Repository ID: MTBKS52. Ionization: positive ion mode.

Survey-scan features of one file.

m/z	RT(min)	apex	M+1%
305.913	18.71	6.1e0	-
131.931	18.71	5.1e0	-
163.942	18.73	1.1e1	-
107.951	18.74	1.3e1	-
100.934	18.74	1.2e1	-
130.967	18.76	3.4e1	-
135.950	18.76	2.5e1	-
160.987	18.76	1.2e1	-
106.993	18.76	5.1e0	-
139.964	18.77	3.2e1	-
158.002	18.77	6.1e0	-
146.939	18.78	2.1e1	-
235.879	18.78	8.1e0	-
195.918	18.78	8.1e0	-
297.095	18.78	6.1e0	-
140.966	18.79	9.1e0	-
183.975	18.79	5.1e0	-
128.956	18.80	3.3e1	-
102.088	18.82	1.2e1	-
185.981	18.82	1.0e1	-
140.998	18.82	7.1e0	-
112.969	18.82	5.8e0	-
135.948	18.83	3.1e1	-
114.972	18.83	1.6e1	-
100.930	18.83	1.0e1	-
305.903	18.84	7.6e0	-
258.889	18.85	2.2e1	-
107.956	18.86	1.1e1	-
220.035	18.87	5.1e0	-
143.962	18.88	3.4e1	-
155.009	18.88	2.3e1	-
246.869	18.88	2.0e1	-
145.932	18.91	2.5e1	-
140.960	18.91	9.1e0	-
128.954	18.92	2.9e1	-
146.934	18.92	1.5e1	-
186.958	18.93	2.0e1	-
135.943	18.94	1.9e1	-
100.934	18.94	1.7e1	-
276.892	18.94	6.7e0	-
